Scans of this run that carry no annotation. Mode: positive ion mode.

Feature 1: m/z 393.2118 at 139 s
mass	int
83.0671	13
84.0518	31
84.0887	66
86.1041	63
87.1083	9
110.0772	39
120.0871	49
129.1084	14
136.0814	12
393.2110	100

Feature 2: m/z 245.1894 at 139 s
mass	int
84.0888	28
85.0366	24
85.0740	9
86.1041	100
88.0226	9
110.0778	12
111.0880	10
180.0166	9
184.0849	9
200.0633	9

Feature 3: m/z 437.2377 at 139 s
mass	int
84.0529	9
84.0875	21
85.0867	4
86.1050	17
98.0672	4
101.0770	5
120.0864	26
129.1081	8
159.0967	5
437.2385	100

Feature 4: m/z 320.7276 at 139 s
mass	int
84.0875	100
86.1037	66
91.0622	21
95.0693	30
101.0760	18
120.0912	39
129.1071	51
144.0883	23
244.1602	17
319.1689	20

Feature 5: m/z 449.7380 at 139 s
mass	int
84.0535	29
84.0876	72
86.1038	73
88.0464	19
103.0592	15
110.0749	22
120.0867	100
121.0872	11
129.1093	25
201.1290	12

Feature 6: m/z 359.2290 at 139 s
mass	int
84.0524	87
84.0873	64
86.1031	100
88.0492	31
93.0505	23
103.0684	20
110.0773	75
120.0863	68
130.0819	21
183.1173	26

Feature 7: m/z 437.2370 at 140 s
mass	int
84.0516	20
84.0885	16
86.1041	42
87.0604	7
98.0662	9
110.0779	36
120.0870	34
129.1065	8
159.0936	10
437.2390	100

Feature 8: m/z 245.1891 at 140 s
mass	int
84.0618	13
84.0880	32
85.0327	42
85.9831	14
86.1045	100
110.0790	15
120.0937	12
123.0907	14
145.1190	13
230.9280	13

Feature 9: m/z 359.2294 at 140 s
mass	int
84.0876	69
86.1043	100
87.0596	18
87.1059	26
120.0876	16
129.1083	17
146.0133	16
160.0853	22
163.0326	17
195.0975	16

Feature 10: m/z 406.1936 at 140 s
mass	int
84.0514	31
84.0869	35
86.1041	75
91.0616	17
110.0771	96
120.0876	100
129.1091	26
130.1021	24
136.0813	42
138.0695	16

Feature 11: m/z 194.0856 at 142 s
mass	int
76.0476	8
83.0560	5
91.0610	100
108.0383	5
134.0700	6
135.0529	22
150.0943	8
151.0601	6
160.0554	5
174.0800	5

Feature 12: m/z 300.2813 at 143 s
mass	int
81.0765	42
84.0878	61
108.0734	33
109.0716	31
134.0806	37
140.1487	69
141.1514	28
209.1556	100
235.1736	85
275.2016	40

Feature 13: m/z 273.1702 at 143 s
mass	int
74.9630	7
98.9800	6
137.0986	10
173.0960	7
220.0935	6
227.9626	6
234.9547	20
235.9624	9
254.0632	6
273.1693	100

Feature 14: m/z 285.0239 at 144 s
mass	int
80.0567	10
92.0564	100
93.0608	8
95.0916	4
108.0504	66
110.0668	22
120.0600	4
130.0240	11
156.0167	15
285.0259	8

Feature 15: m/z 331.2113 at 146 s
mass	int
91.0618	6
97.0747	4
130.0947	4
139.0564	7
170.1378	4
202.9735	4
220.0711	4
278.9354	4
329.1964	19
331.2113	100

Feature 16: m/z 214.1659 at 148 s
mass	int
79.0262	25
79.0616	22
80.0551	29
84.9680	100
92.0546	50
93.0435	24
108.0492	55
117.0736	27
120.0601	22
170.0576	21

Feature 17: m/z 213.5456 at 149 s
mass	int
77.0130	17
79.0293	47
81.0777	14
84.9669	100
92.0559	21
102.9779	13
108.0493	18
119.0676	12
190.0504	14
191.1464	15

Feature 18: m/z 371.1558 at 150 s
mass	int
105.0646	7
133.0945	100
134.1000	8
164.1106	13
165.0828	21
166.0866	4
216.9788	3

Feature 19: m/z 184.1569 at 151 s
mass	int
84.0897	16
84.9690	16
85.0721	96
97.9759	22
116.9766	44
117.0769	13
124.9960	16
156.1434	100
157.1478	14
184.1562	29

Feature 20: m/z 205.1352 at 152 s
mass	int
84.9657	15
91.0597	4
95.0563	4
96.0396	4
102.9747	6
110.9754	6
134.0021	5
178.1239	22
179.1293	8
205.1363	100

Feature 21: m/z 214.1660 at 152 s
mass	int
77.0125	12
79.0297	47
80.0275	14
84.9671	100
99.0683	13
128.9923	13
131.0950	12
137.1048	14
145.0866	11
191.1504	19

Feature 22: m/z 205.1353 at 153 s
mass	int
81.0776	9
84.9650	24
91.0616	13
118.0695	11
124.9964	14
125.9634	9
161.0892	10
178.1236	23
190.0700	9
205.1361	100

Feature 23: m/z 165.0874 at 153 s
mass	int
84.9672	100
86.0109	21
95.0146	32
96.0163	12
102.9750	17
104.0177	16
133.9791	11
138.9947	11
151.0751	10
157.0188	12

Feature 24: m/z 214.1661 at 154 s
mass	int
75.0331	19
77.0146	22
79.0291	100
84.9664	87
97.0721	18
99.0692	19
102.9767	35
134.9999	16
167.0122	14
214.1637	16

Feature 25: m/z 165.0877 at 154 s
mass	int
77.0070	13
84.9678	100
86.0108	22
95.0162	34
96.0159	11
103.0130	12
124.0873	9
125.9938	10
142.0724	19
151.0697	15

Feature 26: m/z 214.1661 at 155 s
mass	int
75.0328	15
77.0128	10
79.0286	100
84.9669	35
93.0439	7
95.0223	18
102.9765	14
123.0911	10
175.0336	7
186.9967	7

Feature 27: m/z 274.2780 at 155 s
mass	int
84.9655	5
88.0823	33
102.0969	5
139.0145	6
156.0469	5
168.9901	9
234.9531	15
256.2683	15
257.2719	8
274.2763	100

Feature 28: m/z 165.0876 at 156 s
mass	int
77.0087	11
84.9668	100
86.0127	19
95.0175	40
102.9760	15
107.0570	9
120.9883	12
133.0634	10
142.0710	15
144.0021	18

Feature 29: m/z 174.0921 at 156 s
mass	int
86.0090	25
95.0159	100
97.0125	19
99.0142	16
116.9731	19
122.0230	15
134.9787	19
150.0205	15
152.9907	19
168.9867	19

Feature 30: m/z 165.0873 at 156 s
mass	int
77.0028	7
77.9978	8
84.9669	100
95.0146	22
102.9775	23
103.0163	10
112.0193	7
120.0875	7
123.8710	7
151.0748	11

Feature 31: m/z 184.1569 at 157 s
mass	int
86.0110	18
93.9636	16
95.0169	14
95.0875	20
113.9612	14
116.9782	100
117.9827	15
126.9751	15
156.1427	22
172.9978	17

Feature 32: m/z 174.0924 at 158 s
mass	int
85.9556	6
86.0118	37
93.0691	7
95.0152	100
95.0931	6
134.9846	18
142.0729	16
150.0195	16
151.0755	6
152.9940	9

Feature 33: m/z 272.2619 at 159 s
mass	int
79.0613	42
81.0768	41
82.0733	100
83.0573	47
83.0933	45
91.0623	38
107.0965	35
224.2417	58
254.2521	73
255.2557	28

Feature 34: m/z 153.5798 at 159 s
mass	int
86.0118	49
87.0221	15
95.0165	100
104.0202	31
105.0548	18
120.0299	14
130.0547	15
130.0729	15
142.0744	31
150.9785	19

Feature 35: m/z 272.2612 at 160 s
mass	int
79.0604	39
81.0774	100
82.0725	47
88.0834	52
93.0779	29
95.0913	39
226.2538	43
254.2501	92
255.2555	50
256.2646	57

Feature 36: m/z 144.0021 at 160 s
mass	int
81.0050	20
84.9675	42
86.0115	14
89.9675	13
95.0162	100
99.0095	20
111.0287	16
119.0006	13
121.0682	13
142.0262	13

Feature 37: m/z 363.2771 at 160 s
mass	int
75.0347	14
119.0013	14
121.0193	15
137.0135	31
138.0123	14
138.9943	17
153.0087	44
155.0228	81
157.0016	21
171.0191	100

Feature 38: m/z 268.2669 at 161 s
mass	int
79.0629	27
81.0784	22
82.0735	16
83.0945	10
95.0582	9
95.0910	11
210.9229	9
238.2540	9
250.2572	17
268.2672	100

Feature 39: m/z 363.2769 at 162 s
mass	int
75.0336	25
95.0941	19
121.0206	35
137.0143	91
153.0101	66
155.0257	100
171.0176	81
210.9617	19
233.1452	18
251.1512	17

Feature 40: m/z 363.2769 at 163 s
mass	int
121.0206	31
122.9976	20
137.0134	33
153.0086	77
155.0260	43
156.0240	18
157.0028	16
157.0208	13
171.0201	100
183.0710	13

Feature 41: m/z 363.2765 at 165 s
mass	int
84.9681	8
97.0703	8
98.9915	8
121.0215	31
137.0143	42
152.9651	8
153.0108	46
155.0240	42
171.0181	100
173.0152	12

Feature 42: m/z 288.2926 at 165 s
mass	int
81.0782	59
95.0920	27
104.1116	26
238.2580	45
239.2667	29
240.2716	41
250.2585	27
268.2661	45
269.2693	43
270.2795	100

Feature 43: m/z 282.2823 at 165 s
mass	int
79.0629	20
81.0785	15
82.0740	17
96.0838	10
172.9546	13
235.0021	14
252.2713	11
253.2753	11
264.2708	22
282.2824	100

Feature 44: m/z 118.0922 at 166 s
mass	int
76.9333	12
85.0152	9
94.0207	8
94.9481	5
103.9993	14
105.0508	8
105.9474	9
115.0150	7
115.9677	12
118.0925	100

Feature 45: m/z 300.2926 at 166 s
mass	int
79.0614	24
81.0772	32
82.0723	29
93.0769	12
95.0931	13
96.0865	10
252.2692	21
264.2706	16
282.2818	100
283.2849	23

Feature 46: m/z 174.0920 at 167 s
mass	int
86.0087	26
95.0165	100
99.0101	21
104.0161	20
116.9752	19
122.0230	16
132.0144	20
134.9886	17
151.0770	28
167.9997	20

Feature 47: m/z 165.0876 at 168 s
mass	int
84.9666	100
95.0158	23
97.0398	11
102.9799	17
103.0602	11
107.0643	9
120.9883	16
133.9884	10
138.9938	15
151.0779	9

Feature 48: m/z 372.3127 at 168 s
mass	int
79.0620	12
84.0874	14
85.0354	100
98.9902	15
133.0942	18
144.1042	11
184.0789	13
190.9616	13
268.2666	40
372.3116	13

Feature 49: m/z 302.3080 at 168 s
mass	int
79.0625	26
81.0773	57
83.0933	29
95.0924	100
254.2880	86
266.2861	31
282.2819	43
284.2963	92
285.3033	25
302.3064	27

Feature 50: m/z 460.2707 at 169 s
mass	int
79.0644	5
91.0601	12
107.0911	47
119.0699	9
119.0918	100
120.0946	7
121.1017	4
133.0685	4
135.0871	17
172.9554	5

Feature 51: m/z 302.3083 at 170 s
mass	int
81.0783	13
91.0617	100
95.0940	15
212.2431	13
252.2745	14
254.2846	31
266.2853	22
282.2809	21
284.2977	24
302.3113	20

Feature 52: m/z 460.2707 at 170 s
mass	int
83.0553	6
91.0619	16
105.0745	8
107.0926	45
108.0950	5
119.0916	100
120.0943	17
135.0862	22
415.2165	17
460.2728	9

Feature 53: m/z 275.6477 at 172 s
mass	int
86.1031	100
104.1142	66
105.0746	27
125.0086	55
133.0696	33
136.9374	28
184.0764	60
190.9681	54
208.9326	27
259.0188	31

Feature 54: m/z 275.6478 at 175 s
mass	int
86.1023	50
95.0557	25
104.1129	100
112.9937	29
136.9343	41
154.9457	98
172.9545	52
184.0755	35
190.9654	90
228.9820	25

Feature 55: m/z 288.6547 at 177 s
mass	int
86.1046	100
104.1123	51
125.0065	65
136.9371	40
154.9469	51
172.9563	65
180.9615	30
184.0787	75
190.9660	97
216.9791	31

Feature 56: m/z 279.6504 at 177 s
mass	int
86.1041	68
104.1136	100
125.0051	37
136.9368	39
154.9459	36
172.9561	40
184.0772	46
190.9671	59
198.9733	34
216.9826	34

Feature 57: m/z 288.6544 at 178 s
mass	int
86.1029	61
104.1130	79
125.0071	21
131.0059	24
136.9363	67
154.9481	100
172.9557	72
184.0782	77
190.9667	96
216.9835	24

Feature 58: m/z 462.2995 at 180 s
mass	int
79.0611	32
93.0771	16
98.9923	17
107.0927	26
119.0916	24
155.0150	17
290.2887	74
308.2957	21
388.2642	20
462.2993	100

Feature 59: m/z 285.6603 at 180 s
mass	int
86.1031	59
104.1135	100
112.9970	29
125.0055	45
136.9367	60
154.9461	70
172.9564	74
184.0799	69
190.9665	83
216.9826	48

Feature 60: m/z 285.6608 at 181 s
mass	int
86.1046	54
104.1137	99
125.0073	44
136.9366	82
154.9472	92
172.9558	58
184.0777	95
190.9690	100
198.9732	44
216.9849	49

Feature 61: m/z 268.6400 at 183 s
mass	int
98.9839	25
104.1131	61
118.9275	42
136.9361	75
154.9462	40
172.9565	100
184.0772	53
190.9664	78
198.9737	30
240.1030	29

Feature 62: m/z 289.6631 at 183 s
mass	int
81.0766	19
86.1032	29
104.1138	100
125.0051	18
136.9371	34
154.9462	41
184.0803	57
190.9676	43
198.9720	18
249.1897	17

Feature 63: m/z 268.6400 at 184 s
mass	int
86.1028	25
104.1104	30
112.9975	26
136.9351	43
154.9481	59
172.9568	100
184.0777	41
190.9651	37
192.9686	19
198.9698	22

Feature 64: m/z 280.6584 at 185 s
mass	int
86.1038	45
104.1139	55
118.9261	29
125.0050	26
136.9359	80
154.9469	90
172.9563	100
184.0783	44
190.9666	96
198.9729	22

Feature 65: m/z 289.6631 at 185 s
mass	int
86.1036	71
104.1148	100
125.0058	26
136.9371	43
154.9478	23
172.9580	56
184.0766	87
190.9666	45
199.9407	26
216.9817	25

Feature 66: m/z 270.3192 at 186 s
mass	int
83.0934	5
85.1094	7
118.9271	23
136.9377	25
154.9477	31
172.9562	25
190.9679	28
228.9864	5
229.9972	8
270.3190	100

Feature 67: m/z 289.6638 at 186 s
mass	int
86.1049	56
104.1130	100
118.9271	21
125.0053	21
131.0046	28
136.9385	34
154.9497	76
172.9554	57
184.0789	52
190.9673	73

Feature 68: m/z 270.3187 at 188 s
mass	int
85.1090	12
91.0276	5
93.0775	5
102.9340	6
118.9264	25
136.9374	58
154.9470	62
172.9571	53
190.9669	75
270.3194	100

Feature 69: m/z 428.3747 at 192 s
mass	int
84.0880	10
85.0345	100
93.0752	8
95.0959	7
104.0631	7
104.1143	8
119.0919	6
190.9309	8
216.9804	11
428.3771	12

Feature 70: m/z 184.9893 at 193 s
mass	int
84.9690	17
103.0602	12
111.0723	13
116.9783	100
117.9862	48
126.9720	16
132.9790	19
134.9859	12
142.9946	19
149.9621	13

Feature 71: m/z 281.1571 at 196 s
mass	int
86.1047	23
98.9905	19
104.1136	56
112.9956	25
136.9365	73
154.9457	95
172.9565	100
184.0811	50
190.9669	68
198.9733	20

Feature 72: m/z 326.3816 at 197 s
mass	int
131.0058	3
172.9560	4
180.9633	5
184.0818	5
184.2064	3
186.2049	4
186.2275	26
187.2277	4
190.9598	5
326.3817	100

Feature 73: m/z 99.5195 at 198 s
mass	int
79.9573	8
88.0136	16
88.0311	15
91.9963	6
92.9577	6
94.9474	6
96.9675	5
97.0163	100
98.0151	13

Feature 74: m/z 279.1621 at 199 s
mass	int
104.1122	10
121.0341	36
125.0076	17
136.9352	35
149.0283	100
150.0324	14
154.9478	24
172.9562	44
184.0784	13
190.9669	27

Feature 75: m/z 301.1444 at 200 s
mass	int
104.1164	49
125.0028	21
136.9355	57
154.9475	78
162.9549	21
172.9567	100
190.9669	93
228.9820	40
248.9458	26
301.1485	24

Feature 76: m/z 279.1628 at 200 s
mass	int
81.0787	6
121.0445	17
136.9370	26
149.0286	100
154.9478	9
172.9566	14
184.0744	8
190.9689	26
210.9258	11
216.9833	6

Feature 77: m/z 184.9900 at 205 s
mass	int
75.9526	14
81.0754	13
84.9702	11
101.9563	22
116.9768	100
117.9846	39
118.9740	12
119.9779	23
131.0072	15
134.9866	13

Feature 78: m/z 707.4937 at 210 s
mass	int
86.1032	12
104.1117	7
105.0517	8
154.9462	7
175.1024	7
184.0788	75
185.0798	9
298.9845	6
541.5643	6
707.4938	100

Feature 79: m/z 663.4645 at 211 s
mass	int
81.0776	4
86.1028	7
93.0760	5
121.1075	7
125.0065	7
136.9370	4
184.0773	27
185.0815	4
214.9854	4
663.4655	100

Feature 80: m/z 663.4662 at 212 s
mass	int
86.1042	12
123.1151	5
125.0047	11
154.9491	6
155.0187	6
172.9557	6
184.0777	44
190.9688	7
471.0473	6
663.4666	100

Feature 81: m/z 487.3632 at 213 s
mass	int
81.0754	9
95.0868	7
98.9899	8
157.0215	8
172.9501	8
203.0293	6
296.9001	7
313.2763	16
420.3814	7
487.3611	100

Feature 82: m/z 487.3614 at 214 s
mass	int
83.0915	9
98.9911	15
136.9369	5
154.9534	6
192.9544	5
205.0571	6
312.1911	4
313.2752	8
341.3097	5
487.3626	100

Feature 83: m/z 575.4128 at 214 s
mass	int
86.1028	7
91.0621	4
104.1141	4
121.1081	4
184.0765	12
263.1572	3
308.9455	4
352.9105	4
375.8377	3
575.4147	100

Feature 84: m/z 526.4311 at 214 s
mass	int
86.1035	54
88.0455	15
89.0685	13
98.9913	29
104.1113	29
125.0064	16
155.0153	22
184.0775	100
341.3120	28
524.3756	16

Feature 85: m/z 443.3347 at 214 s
mass	int
136.9403	20
154.9457	18
171.0201	10
172.9554	22
210.9678	10
217.0431	10
224.1158	9
229.8810	10
252.1516	8
443.3372	100

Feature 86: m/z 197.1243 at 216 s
mass	int
74.9388	13
79.0616	15
81.0795	19
95.0155	14
110.9809	13
138.9580	12
149.0170	12
156.9707	15
174.9775	100
192.9860	22

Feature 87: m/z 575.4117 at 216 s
mass	int
86.1041	13
104.1103	9
154.9454	6
185.0595	5
190.9688	5
232.9597	5
345.7760	5
352.9074	7
436.3401	6
575.4134	100

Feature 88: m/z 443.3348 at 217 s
mass	int
79.0614	5
86.1046	8
98.9896	7
104.1123	6
116.9893	5
154.9474	17
172.9548	5
190.9691	8
231.9414	5
443.3374	100

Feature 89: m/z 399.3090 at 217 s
mass	int
80.0370	7
172.9715	6
180.9533	7
190.9715	16
198.1003	7
262.9110	6
319.1810	7
331.2106	12
338.3820	6
399.3097	100

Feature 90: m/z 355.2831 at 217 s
mass	int
91.0625	13
140.9742	16
163.0214	21
169.0223	19
174.9336	14
176.9497	18
190.9680	19
199.0802	15
263.0140	15
355.2827	100

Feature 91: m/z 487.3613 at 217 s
mass	int
81.0767	6
98.9920	9
129.0881	5
152.0074	6
154.9476	12
161.0882	5
184.0781	5
313.2925	10
353.1946	6
487.3613	100

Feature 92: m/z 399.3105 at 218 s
mass	int
129.0313	7
154.9514	8
184.0884	9
190.9649	15
216.9859	7
246.9966	9
278.8375	8
316.9935	7
339.2196	24
399.3101	100

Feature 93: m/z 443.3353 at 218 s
mass	int
151.0094	7
172.9556	9
190.9672	13
198.9720	6
201.9468	6
228.9906	12
248.0986	6
379.2810	8
396.8650	6
443.3365	100

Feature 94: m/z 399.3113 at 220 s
mass	int
87.0125	12
136.9373	17
154.9480	29
172.9583	22
184.0821	19
185.0912	23
253.9180	13
254.1168	12
305.9184	17
399.3138	100

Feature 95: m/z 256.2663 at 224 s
mass	int
83.0933	12
84.9677	21
93.0804	11
118.9682	12
136.9368	15
139.0574	12
171.9302	11
208.9501	18
234.9484	25
256.2661	100

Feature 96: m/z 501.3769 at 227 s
mass	int
84.9682	10
134.0220	9
176.0146	8
212.1022	7
217.0395	9
258.0365	7
287.1484	8
337.3621	9
446.7779	8
501.3766	100

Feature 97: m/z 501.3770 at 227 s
mass	int
77.0189	8
87.0514	8
95.0287	8
104.1124	11
136.9359	7
157.1118	9
172.9563	20
190.9659	10
328.9235	8
501.3772	100

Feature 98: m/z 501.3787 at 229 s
mass	int
88.0498	14
102.0400	12
116.9796	11
172.9582	31
181.0006	15
242.9227	14
255.1177	11
419.2755	11
453.1686	12
501.3764	100

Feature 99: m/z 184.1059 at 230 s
mass	int
81.0762	31
91.0600	22
93.0776	23
97.9746	25
105.0499	22
105.0749	26
116.9774	100
117.0793	22
117.9851	29
165.0093	31

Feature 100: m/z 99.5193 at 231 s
mass	int
74.9503	13
76.9398	8
79.0247	8
82.0701	8
86.0336	8
88.0141	39
89.0113	20
92.9515	10
97.0181	100
98.0133	19

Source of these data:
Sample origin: Mus musculus
Instrument: impact
Run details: treatment: uninfected control; extract: organic (dichloromethane:methanol 3:1); material: ear tissue, lesion-adjacent edge or matched edge; time: 8 weeks post-infection
Data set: Leishmania major ear infection Apr 2017
Keywords: cutaneous leishmaniasis, ear
Repository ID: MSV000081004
